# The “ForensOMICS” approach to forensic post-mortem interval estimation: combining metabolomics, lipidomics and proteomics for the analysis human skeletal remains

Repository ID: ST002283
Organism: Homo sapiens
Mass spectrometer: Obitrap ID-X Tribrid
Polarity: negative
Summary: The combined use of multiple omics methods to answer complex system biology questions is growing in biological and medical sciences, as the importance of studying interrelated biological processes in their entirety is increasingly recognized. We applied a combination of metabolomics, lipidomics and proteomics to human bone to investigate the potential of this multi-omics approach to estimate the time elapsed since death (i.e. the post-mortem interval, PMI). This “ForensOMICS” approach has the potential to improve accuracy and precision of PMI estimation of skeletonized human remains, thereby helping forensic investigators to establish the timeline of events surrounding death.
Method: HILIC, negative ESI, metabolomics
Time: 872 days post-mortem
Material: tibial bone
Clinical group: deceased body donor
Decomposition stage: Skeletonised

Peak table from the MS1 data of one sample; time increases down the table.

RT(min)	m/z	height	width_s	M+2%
6.37	839.622	2.7e5	32	-
6.37	1015.720	1.9e5	58	-
6.37	761.555	1.7e5	6	-
6.37	974.599	1.5e5	4	-
6.37	519.476	1.2e5	7	-
6.37	673.503	8.8e4	10	-
6.37	696.504	8.0e4	5	-
6.37	776.574	6.5e4	8	-
6.37	1073.707	6.4e4	16	-
6.37	406.269	5.9e4	73	-
6.37	983.681	5.5e4	24	-
6.38	669.485	7.5e4	4	-
6.38	566.476	5.7e4	7	-
6.38	901.640	5.3e4	12	-
6.38	599.327	4.4e4	101	-
6.39	862.645	1.2e5	10	-
6.39	793.579	8.1e4	8	-
6.39	1018.728	4.4e4	3	-
6.40	871.614	7.6e4	7	-
6.40	976.713	4.8e4	11	-
6.40	531.371	4.4e4	43	-
6.41	596.487	8.3e4	5	-
6.41	958.708	5.0e4	7	-
6.42	951.524	1.2e5	11	-
6.42	747.824	7.2e4	5	-
6.42	1061.713	4.3e4	7	-
6.43	739.534	2.4e5	8	-
6.43	1041.740	9.5e4	28	-
6.43	607.492	5.8e4	6	-
6.43	583.213	4.9e4	11	-
6.44	861.543	1.8e5	8	-
6.44	747.666	1.7e5	6	-
6.44	797.612	1.6e5	14	-
6.44	1173.757	1.2e5	5	-
6.44	788.574	8.9e4	7	-
6.44	773.554	8.9e4	7	-
6.44	747.687	7.4e4	6	-
6.44	704.581	5.8e4	6	-
6.44	867.514	5.8e4	9	-
6.44	701.555	5.0e4	6	-
6.45	1029.717	2.1e5	57	-
6.45	837.606	1.8e5	16	-
6.45	1027.702	1.6e5	22	-
6.45	783.595	1.3e5	6	-
6.45	1049.743	5.2e4	17	-
6.45	786.575	5.1e4	5	-
6.45	895.493	4.2e4	4	-
6.46	1080.839	5.9e4	4	-
6.46	748.817	4.9e4	4	-
6.47	764.552	2.0e5	6	-
6.47	805.522	1.5e5	8	33
6.47	754.552	1.2e5	8	-
6.47	740.537	1.1e5	7	-
6.47	1038.752	8.8e4	11	-
6.47	879.527	8.5e4	7	-
6.47	1037.747	8.3e4	21	-
6.47	1079.837	4.9e4	6	-
6.47	930.533	4.5e4	6	-
6.48	823.590	1.9e5	31	-
6.48	787.571	1.8e5	8	-
6.48	945.507	1.7e5	9	-
6.48	747.313	1.0e5	3	-
6.48	1028.706	9.7e4	25	-
6.48	885.543	9.2e4	7	-
6.48	1013.493	6.7e4	10	-
6.48	831.523	6.5e4	7	-
6.48	863.544	5.6e4	7	-
6.48	889.676	5.4e4	7	-
6.48	616.514	5.0e4	6	-
6.48	1050.747	4.6e4	7	-
6.48	933.664	1.9e5	24	-
6.48	863.621	1.5e5	31	-
6.48	753.365	1.4e5	3	-
6.48	741.829	1.3e5	3	-
6.48	832.538	7.1e4	8	-
6.48	841.618	6.8e4	5	-
6.49	821.574	1.0e5	5	-
6.49	1019.512	5.0e4	4	-
6.50	952.527	7.2e4	10	-
6.50	721.523	4.9e4	5	-
6.50	929.529	4.9e4	6	-
6.51	859.627	2.5e5	9	-
6.51	1175.769	8.4e4	10	-
6.52	885.604	9.9e4	9	-
6.52	644.380	5.4e4	62	-
6.52	799.571	4.5e4	9	-
6.53	844.529	1.4e5	6	-
6.53	633.507	1.3e5	5	-
6.53	760.555	8.3e4	6	-
6.53	877.597	8.1e4	7	-
6.53	600.373	6.6e4	114	-
6.54	659.511	1.1e5	5	-
6.54	727.534	8.5e4	6	-
6.55	737.555	1.3e5	8	-
6.55	934.666	1.1e5	25	-
6.55	545.492	9.2e4	6	-
6.55	1042.742	6.6e4	22	-
6.55	976.669	4.3e4	13	-
6.55	867.655	4.3e4	9	-
6.56	847.589	1.1e5	7	-
6.56	781.610	6.1e4	6	-
6.56	913.669	4.7e4	18	-
6.58	1051.720	8.4e4	17	-
6.58	738.559	7.7e4	6	-
6.59	1067.716	7.6e4	13	41
6.59	1040.723	6.2e4	22	-
6.60	864.654	2.6e5	6	-
6.60	841.566	1.6e5	6	-
6.60	767.564	1.3e5	6	-
6.60	514.891	6.4e4	14	-
6.60	395.264	4.7e4	13	-
6.60	370.158	4.7e4	8	-
6.60	671.503	4.6e4	7	-
6.60	852.577	4.5e4	16	-
6.61	780.568	2.0e5	18	-
6.61	805.578	1.8e5	16	-
6.61	903.615	1.5e5	6	-
6.61	725.519	1.5e5	6	-
6.61	1016.725	1.4e5	32	-
6.61	724.608	1.0e5	6	-
6.61	1077.739	9.0e4	18	-
6.61	753.512	8.4e4	7	-
6.61	1093.734	7.1e4	13	-
6.61	1056.744	6.9e4	20	-
6.61	885.646	6.6e4	20	-
6.61	452.311	6.4e4	13	-
6.61	895.646	6.1e4	21	-
6.61	676.391	5.7e4	15	-
6.61	911.621	5.7e4	12	-
6.61	1066.706	5.4e4	26	-
6.61	713.554	5.3e4	8	-
6.61	899.629	4.9e4	11	-
6.61	906.632	4.9e4	9	-
6.61	687.430	4.8e4	23	-
6.61	909.553	4.7e4	5	-
6.61	773.376	4.4e4	12	-
6.61	554.476	4.3e4	2	-
6.61	898.627	4.2e4	14	-
6.62	791.565	5.2e4	11	-
6.62	1018.726	5.0e4	16	-
6.62	1043.746	4.6e4	13	-
6.63	1047.730	1.0e5	33	-
6.63	857.615	6.1e4	7	-
6.63	1034.756	4.4e4	20	-
6.64	751.534	1.3e5	6	-
6.64	775.531	1.2e5	7	-
6.64	1065.702	6.8e4	25	-
6.64	849.566	5.9e4	3	-
6.64	873.666	5.3e4	5	-
6.64	1038.705	5.3e4	15	-
6.64	1076.726	4.2e4	7	-
6.65	1052.725	4.9e4	15	-
6.66	773.516	9.5e4	5	-
6.66	1012.764	5.3e4	10	-
6.66	466.301	4.5e4	11	-
6.67	890.673	1.9e5	6	-
6.67	863.653	1.1e5	6	-
6.67	889.675	1.1e5	8	-
6.68	793.582	1.3e5	7	-
6.68	1091.720	5.7e4	8	-
6.68	779.529	5.3e4	9	-
6.68	669.485	4.4e4	4	-
6.68	865.640	1.4e5	17	-
6.68	825.635	1.2e5	23	-
6.68	831.595	7.8e4	10	-
6.68	1125.891	6.7e4	10	-
6.68	1078.742	6.2e4	18	-
6.69	924.682	6.9e4	13	-
6.69	875.582	6.1e4	7	-
6.69	650.367	5.3e4	21	-
6.69	1050.707	5.1e4	9	-
6.69	776.577	4.4e4	14	-
6.69	482.331	4.3e4	14	-
6.70	753.586	9.4e4	13	-
6.72	538.482	5.6e4	4	-
6.73	779.565	2.7e5	10	-
6.73	861.604	1.5e5	8	-
6.73	1055.740	8.0e4	21	-
6.73	908.632	7.9e4	3	-
6.73	932.515	7.8e4	7	-
6.73	1000.501	5.2e4	7	-
6.73	841.616	4.7e4	8	-
6.74	923.678	1.1e5	10	-
6.74	938.532	1.0e5	6	-
6.74	927.670	9.1e4	27	-
6.74	792.530	9.0e4	5	-
6.74	819.596	6.1e4	8	-
6.74	812.631	5.8e4	6	-
6.75	801.547	1.3e5	13	-
6.75	698.584	6.1e4	6	-
6.75	508.470	5.4e4	7	-
6.76	593.488	2.1e5	5	-
6.76	858.644	1.3e5	6	-
6.76	867.616	1.2e5	30	-
6.76	864.624	7.9e4	9	-
6.76	854.641	7.2e4	29	-
6.77	708.612	1.7e5	6	-
6.77	598.503	5.9e4	5	-
6.79	847.628	2.5e5	26	-
6.79	762.583	1.6e5	7	-
6.79	960.682	1.5e5	23	-
6.79	1062.748	6.3e4	10	-
6.79	886.607	4.5e4	7	-
6.80	1035.726	7.6e4	17	-
6.80	584.487	5.0e4	3	-
6.81	812.548	1.2e5	6	-
6.81	667.513	7.6e4	6	-
6.82	877.639	1.9e5	22	-
6.82	915.690	1.5e5	18	-
6.82	853.636	1.4e5	28	-
6.82	880.657	9.3e4	14	-
6.82	1061.743	9.2e4	14	-
6.82	734.532	7.7e4	5	47
6.82	1034.712	5.5e4	18	-
6.83	879.536	1.3e5	5	-
6.83	890.640	5.2e4	8	-
6.83	947.523	5.1e4	6	-
6.83	953.539	5.0e4	5	-
6.84	885.553	1.8e5	6	-
6.84	739.549	1.1e5	4	-
6.84	777.548	1.1e5	5	-
6.84	771.575	9.6e4	14	-
6.84	690.558	9.1e4	3	-
6.84	1075.723	7.5e4	19	-
6.84	741.549	6.0e4	7	-
6.84	904.657	5.4e4	14	-
6.84	1137.889	5.4e4	5	-
6.84	1091.718	5.2e4	26	-
6.85	959.679	1.8e5	34	-
6.85	879.654	1.4e5	33	-
6.85	905.669	1.3e5	9	-
6.85	689.554	1.2e5	6	-
6.85	841.594	8.1e4	5	-
6.85	935.575	5.6e4	5	-
6.85	893.629	5.6e4	30	-
6.86	777.586	2.6e5	8	-
6.86	942.708	1.0e5	5	-
6.86	799.532	9.5e4	6	-
6.86	941.591	8.2e4	5	-
6.87	619.503	2.5e5	6	-
6.87	593.440	1.9e5	6	-
6.87	573.464	1.6e5	5	-
6.87	863.562	8.8e4	6	-
6.87	911.621	6.7e4	5	-
6.87	1048.731	6.4e4	7	-
6.87	758.563	6.2e4	17	-
6.87	674.501	5.3e4	5	-
6.87	919.602	4.7e4	20	-
6.88	894.632	4.7e4	17	-
6.88	534.486	4.4e4	5	-
6.88	903.614	1.5e5	6	-
6.88	865.659	1.1e5	6	-
6.89	967.607	4.7e4	5	-
6.90	899.622	1.9e5	5	-
6.90	949.735	5.5e4	6	-
6.90	563.430	5.0e4	4	-
6.91	1033.709	9.1e4	10	-
6.91	840.624	6.4e4	12	-
6.91	827.564	5.0e4	10	-
6.91	463.326	4.5e4	94	-
6.91	1013.747	4.4e4	5	-
6.92	757.560	1.0e5	16	-
6.92	943.684	8.2e4	28	-
6.92	570.337	7.9e4	35	-
6.92	1059.730	7.1e4	12	-
6.92	606.322	6.2e4	52	-
6.92	876.659	5.4e4	12	-
6.92	951.668	5.0e4	5	-
6.92	687.430	4.7e4	14	-
6.92	733.438	4.7e4	17	-
6.92	889.675	4.6e4	3	-
6.92	930.631	4.5e4	6	-
6.92	908.689	4.5e4	3	-
6.93	985.695	2.3e5	23	-
6.93	890.671	1.4e5	6	-
6.93	1126.894	6.7e4	9	-
6.93	1049.705	6.4e4	25	-
6.93	726.385	6.2e4	37	-
6.93	706.597	5.0e4	6	-
6.93	1044.239	4.2e4	4	-
6.94	720.548	1.7e5	7	-
6.94	806.585	5.9e4	6	-
6.95	929.630	7.6e4	7	-
6.95	769.608	4.6e4	9	-
6.95	917.627	4.6e4	8	-
6.97	708.548	2.3e5	7	-
6.97	683.544	1.4e5	9	-
6.98	753.586	1.3e5	6	-
6.98	810.567	1.1e5	8	-
6.98	897.555	1.0e5	6	-
6.98	701.552	6.3e4	5	-
6.98	891.536	6.2e4	6	-
6.98	833.572	5.1e4	11	-
7.00	923.678	1.1e5	11	-
7.00	660.399	1.1e5	148	-
7.00	811.628	9.8e4	5	-
7.00	783.573	8.3e4	6	-
7.01	825.606	2.6e5	29	-
7.01	790.557	2.6e5	6	17
7.01	858.645	1.4e5	7	-
7.01	885.659	9.9e4	19	-
7.01	1125.890	8.0e4	7	-
7.01	686.428	7.4e4	31	-
7.01	873.644	7.0e4	13	-
7.01	1151.905	6.4e4	7	-
7.01	643.375	5.9e4	20	-
7.02	930.699	5.9e4	5	-
7.02	878.670	5.4e4	11	-
7.02	697.408	5.2e4	38	-
7.02	992.696	5.1e4	2	-
7.02	815.602	4.9e4	11	-
7.04	875.619	2.2e5	6	-
7.04	775.595	9.8e4	8	-
7.04	869.655	6.9e4	6	-
7.04	993.687	6.1e4	5	-
7.04	1139.900	5.3e4	10	-
7.04	772.547	4.4e4	5	-
7.05	973.736	6.5e4	3	-
7.05	483.326	5.1e4	25	-
7.05	831.597	4.8e4	6	-
7.05	943.604	4.4e4	5	-
7.06	681.529	2.0e5	5	-
7.06	809.574	1.0e5	6	-
7.06	648.369	9.9e4	51	-
7.06	847.588	8.8e4	7	-
7.06	905.629	8.7e4	17	-
7.06	772.375	6.0e4	9	-
7.07	736.547	6.9e4	7	-
7.07	862.606	6.9e4	32	-
7.07	633.341	5.6e4	52	-
7.07	841.636	4.9e4	34	-
7.08	829.617	1.3e5	8	-
7.08	865.668	9.2e4	4	-
7.09	675.388	1.0e5	20	-
7.09	848.591	6.2e4	10	-
7.09	932.646	4.3e4	5	-
7.10	508.348	2.1e5	32	-
7.10	826.610	1.5e5	32	-
7.10	606.508	1.2e5	8	-
7.10	841.593	1.1e5	8	-
7.10	941.590	7.9e4	6	-
7.10	1050.747	7.5e4	5	-
7.11	573.482	9.5e4	5	-
7.11	446.904	8.6e4	20	-
7.11	1034.753	7.9e4	10	-
7.11	596.479	7.1e4	6	-
7.11	623.498	6.1e4	6	-
7.11	888.663	5.8e4	13	-
7.11	935.572	5.2e4	4	-
7.11	811.589	5.0e4	13	-
7.11	561.302	5.0e4	20	-
7.12	556.492	2.7e5	5	-
7.12	378.916	2.0e5	24	-
7.12	379.278	1.6e5	21	-
7.12	1096.696	1.4e5	5	-
7.12	1043.696	1.3e5	6	-
7.12	931.644	1.0e5	6	-
7.12	1028.758	9.8e4	7	-
7.12	421.297	8.5e4	14	-
7.12	514.891	7.3e4	19	-
7.12	1017.678	6.9e4	16	-
7.12	1036.770	5.8e4	5	-
7.12	545.313	5.4e4	17	-
7.12	508.874	5.2e4	32	-
7.12	411.268	5.1e4	14	-
7.12	586.325	4.8e4	20	-
7.12	919.603	4.4e4	19	-
7.12	682.507	4.4e4	5	-
7.12	826.567	4.2e4	6	-
7.13	901.636	2.1e5	6	-
7.13	546.464	1.5e5	4	-
7.13	1011.701	1.4e5	13	-
7.13	1030.729	1.4e5	6	-
7.13	855.611	1.3e5	6	-
7.13	1045.712	1.2e5	7	-
7.13	815.575	1.0e5	6	-
7.13	455.248	1.0e5	8	-
7.13	739.534	6.9e4	6	-
7.13	924.639	6.8e4	6	-
7.13	775.533	6.4e4	5	-
7.13	840.576	5.9e4	8	-
7.13	1040.712	5.6e4	2	-
7.13	871.596	5.1e4	6	-
7.13	840.622	4.9e4	8	-
7.13	377.243	4.6e4	14	-
7.13	1065.715	4.2e4	5	-
7.13	931.685	2.2e5	7	-
7.13	867.652	2.0e5	8	21
7.13	951.707	2.0e5	17	-
7.13	1013.703	1.9e5	8	92
7.13	883.644	1.7e5	6	-
7.13	395.264	1.4e5	8	-
7.13	1057.754	1.3e5	8	-
7.13	1047.728	1.0e5	11	-
7.13	716.529	8.6e4	5	-
7.13	1041.724	7.3e4	6	-
7.13	1037.705	6.9e4	9	-
7.13	955.607	6.9e4	6	-
7.13	725.555	6.2e4	7	-
7.13	906.632	6.1e4	19	-
